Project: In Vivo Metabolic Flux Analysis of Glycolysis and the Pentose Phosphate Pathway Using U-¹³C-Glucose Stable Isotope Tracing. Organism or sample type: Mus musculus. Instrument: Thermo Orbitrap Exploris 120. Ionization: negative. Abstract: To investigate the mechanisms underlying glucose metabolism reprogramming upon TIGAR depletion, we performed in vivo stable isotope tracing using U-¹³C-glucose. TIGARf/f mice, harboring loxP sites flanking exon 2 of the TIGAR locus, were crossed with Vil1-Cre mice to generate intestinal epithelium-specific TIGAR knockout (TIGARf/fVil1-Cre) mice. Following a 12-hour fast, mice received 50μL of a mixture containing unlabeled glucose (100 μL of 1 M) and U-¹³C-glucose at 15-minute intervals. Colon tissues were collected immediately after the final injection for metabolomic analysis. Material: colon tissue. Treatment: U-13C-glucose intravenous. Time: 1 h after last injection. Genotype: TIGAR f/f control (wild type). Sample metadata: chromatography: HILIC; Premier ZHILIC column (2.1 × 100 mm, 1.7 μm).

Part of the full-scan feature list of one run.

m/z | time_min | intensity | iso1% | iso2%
210.932 | 3.38 | 3.5e5 | - | -
176.859 | 3.38 | 3.2e5 | - | -
196.028 | 3.38 | 3.2e5 | - | -
87.009 | 3.38 | 3.2e5 | - | -
257.819 | 3.38 | 2.5e5 | - | -
173.057 | 3.38 | 2.5e5 | - | -
192.911 | 3.38 | 2.3e5 | - | -
176.895 | 3.38 | 2.3e5 | - | -
255.822 | 3.38 | 2.3e5 | - | -
147.030 | 3.38 | 2.2e5 | - | -
219.845 | 3.38 | 2.1e5 | - | -
102.056 | 3.38 | 1.9e5 | - | -
310.902 | 3.38 | 1.8e5 | - | -
504.264 | 3.38 | 1.7e5 | - | -
163.836 | 3.38 | 1.7e5 | - | -
220.971 | 3.38 | 1.7e5 | - | -
116.929 | 3.38 | 1.5e6 | - | -
209.949 | 3.38 | 7.4e5 | - | -
137.892 | 3.38 | 7.0e5 | 10 | -
198.809 | 3.38 | 6.9e5 | - | -
202.803 | 3.38 | 6.2e5 | - | -
159.905 | 3.38 | 6.0e5 | - | -
284.775 | 3.38 | 4.0e5 | - | -
133.014 | 3.38 | 3.9e5 | - | -
266.804 | 3.38 | 3.5e5 | - | -
152.884 | 3.38 | 3.3e5 | - | -
150.887 | 3.38 | 3.2e5 | - | -
238.913 | 3.38 | 3.1e5 | - | -
85.029 | 3.38 | 2.9e5 | - | -
71.014 | 3.38 | 2.8e5 | - | -
208.845 | 3.38 | 2.8e5 | - | -
286.772 | 3.38 | 2.8e5 | - | -
231.099 | 3.38 | 2.5e5 | - | -
138.890 | 3.38 | 2.3e5 | - | -
201.124 | 3.38 | 1.9e5 | - | -
165.832 | 3.38 | 1.9e5 | - | -
354.876 | 3.38 | 1.8e5 | - | -
212.839 | 3.38 | 1.7e5 | - | -
132.900 | 3.39 | 1.1e6 | - | -
173.009 | 3.39 | 9.5e5 | 9 | -
